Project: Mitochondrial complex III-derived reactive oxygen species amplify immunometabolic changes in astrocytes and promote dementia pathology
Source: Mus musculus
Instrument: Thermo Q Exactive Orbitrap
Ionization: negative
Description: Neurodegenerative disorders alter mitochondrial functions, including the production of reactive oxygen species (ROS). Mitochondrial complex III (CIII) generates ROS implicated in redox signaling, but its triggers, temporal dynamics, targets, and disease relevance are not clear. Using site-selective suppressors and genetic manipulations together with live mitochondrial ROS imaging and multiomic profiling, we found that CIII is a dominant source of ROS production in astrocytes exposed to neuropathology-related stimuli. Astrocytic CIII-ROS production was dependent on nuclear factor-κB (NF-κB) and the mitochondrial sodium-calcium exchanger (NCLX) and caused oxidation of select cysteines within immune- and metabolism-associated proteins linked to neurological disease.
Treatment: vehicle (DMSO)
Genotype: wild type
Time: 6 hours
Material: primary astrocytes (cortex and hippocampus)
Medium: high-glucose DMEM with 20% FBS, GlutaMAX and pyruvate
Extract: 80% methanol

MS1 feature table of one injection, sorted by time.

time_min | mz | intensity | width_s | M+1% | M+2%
0.20 | 112.015 | 2.1e5 | 9 | - | -
0.40 | 93.029 | 3.3e4 | 28 | - | -
0.42 | 79.030 | 1.4e5 | 30 | - | -
0.42 | 93.009 | 4.2e4 | 24 | - | -
0.46 | 131.036 | 1.3e5 | 14 | - | -
0.46 | 239.105 | 5.6e4 | 18 | - | -
0.46 | 237.089 | 4.9e4 | 20 | - | -
0.46 | 224.094 | 4.7e4 | 14 | - | -
0.46 | 207.088 | 4.6e4 | 14 | - | -
0.46 | 254.116 | 4.4e4 | 14 | - | -
0.46 | 214.110 | 4.2e4 | 16 | - | -
0.46 | 164.094 | 4.0e4 | 13 | - | -
0.46 | 242.104 | 4.0e4 | 14 | - | -
0.46 | 179.094 | 3.7e4 | 13 | - | -
0.46 | 226.084 | 3.5e4 | 13 | - | -
0.46 | 223.073 | 3.5e4 | 29 | - | -
0.46 | 253.120 | 3.4e4 | 14 | - | -
0.46 | 252.100 | 3.2e4 | 16 | - | -
0.46 | 282.111 | 3.2e4 | 13 | - | -
0.46 | 246.099 | 3.1e4 | 12 | - | -
0.46 | 226.073 | 2.8e4 | 14 | - | -
0.46 | 244.084 | 2.8e4 | 13 | - | -
0.49 | 134.036 | 4.1e5 | 17 | 7 | -
0.49 | 163.062 | 4.0e5 | 12 | - | -
0.49 | 122.036 | 4.0e5 | 20 | - | -
0.49 | 130.041 | 3.6e5 | 22 | 7 | -
0.49 | 147.067 | 3.3e5 | 13 | - | -
0.49 | 134.072 | 3.3e5 | 12 | - | -
0.49 | 171.067 | 3.0e5 | 13 | 11 | -
0.49 | 108.057 | 2.8e5 | 17 | - | -
0.49 | 159.067 | 2.6e5 | 13 | - | -
0.49 | 157.052 | 2.5e5 | 13 | - | -
0.49 | 175.062 | 2.4e5 | 12 | - | -
0.49 | 173.083 | 2.2e5 | 12 | - | -
0.49 | 162.067 | 2.0e5 | 17 | - | -
0.49 | 135.068 | 2.0e5 | 12 | - | -
0.49 | 146.072 | 2.0e5 | 17 | - | -
0.49 | 144.057 | 1.9e5 | 17 | - | -
0.49 | 186.078 | 1.8e5 | 13 | - | -
0.49 | 189.078 | 1.6e5 | 12 | - | -
0.49 | 200.094 | 1.4e5 | 12 | - | -
0.49 | 135.056 | 1.4e5 | 28 | - | -
0.49 | 161.083 | 1.3e5 | 13 | - | -
0.49 | 172.063 | 1.3e5 | 13 | - | -
0.49 | 198.078 | 1.3e5 | 12 | - | -
0.49 | 133.041 | 1.3e5 | 21 | - | -
0.49 | 225.089 | 1.3e5 | 12 | - | -
0.49 | 160.063 | 1.3e5 | 12 | - | -
0.49 | 213.089 | 1.2e5 | 12 | - | -
0.49 | 187.062 | 1.0e5 | 12 | - | -
0.49 | 164.083 | 9.9e4 | 17 | - | -
0.49 | 216.089 | 9.9e4 | 12 | - | -
0.49 | 162.078 | 9.8e4 | 13 | - | -
0.49 | 180.078 | 9.8e4 | 17 | - | -
0.49 | 160.051 | 9.7e4 | 20 | - | -
0.49 | 215.105 | 9.7e4 | 17 | - | -
0.49 | 174.078 | 9.6e4 | 12 | - | -
0.49 | 148.063 | 9.4e4 | 13 | - | -
0.49 | 190.073 | 9.3e4 | 12 | - | -
0.49 | 204.089 | 9.1e4 | 12 | - | -
0.49 | 119.061 | 9.1e4 | 25 | - | -
0.49 | 104.025 | 9.0e4 | 26 | - | -
0.49 | 141.067 | 8.7e4 | 26 | - | -
0.49 | 205.073 | 8.7e4 | 17 | - | -
0.49 | 201.089 | 8.1e4 | 12 | - | -
0.49 | 108.020 | 8.0e4 | 17 | - | -
0.49 | 214.073 | 7.5e4 | 12 | - | -
0.49 | 146.036 | 7.3e4 | 28 | - | -
0.49 | 217.084 | 7.2e4 | 12 | - | -
0.49 | 201.078 | 7.2e4 | 12 | - | -
0.49 | 212.094 | 7.1e4 | 12 | - | -
0.49 | 188.094 | 7.0e4 | 10 | - | -
0.49 | 203.094 | 6.9e4 | 13 | - | -
0.49 | 137.072 | 6.8e4 | 25 | - | -
0.49 | 192.089 | 6.8e4 | 16 | - | -
0.49 | 158.072 | 6.7e4 | 18 | - | -
0.49 | 183.067 | 6.7e4 | 13 | - | -
0.49 | 176.083 | 6.6e4 | 12 | - | -
0.49 | 149.083 | 6.2e4 | 13 | - | -
0.49 | 228.089 | 6.1e4 | 13 | - | -
0.49 | 218.104 | 6.0e4 | 13 | - | -
0.49 | 174.067 | 5.9e4 | 14 | - | -
0.49 | 243.100 | 5.7e4 | 17 | - | -
0.49 | 156.057 | 5.7e4 | 22 | - | -
0.49 | 210.078 | 5.6e4 | 20 | - | -
0.49 | 211.073 | 5.4e4 | 18 | - | -
0.49 | 257.115 | 5.2e4 | 20 | - | -
0.49 | 219.088 | 5.0e4 | 16 | - | -
0.49 | 229.084 | 5.0e4 | 14 | - | -
0.49 | 84.009 | 4.9e4 | 39 | - | -
0.49 | 178.073 | 4.9e4 | 14 | - | -
0.49 | 142.041 | 4.8e4 | 26 | - | -
0.49 | 227.105 | 4.7e4 | 22 | - | -
0.49 | 164.058 | 4.5e4 | 14 | - | -
0.49 | 240.100 | 4.0e4 | 16 | - | -
0.49 | 234.099 | 3.4e4 | 17 | - | -
0.49 | 217.073 | 3.0e4 | 13 | - | -
0.49 | 178.081 | 3.0e4 | 26 | - | -
0.49 | 213.078 | 2.9e4 | 24 | - | -
0.49 | 267.100 | 2.9e4 | 9 | - | -
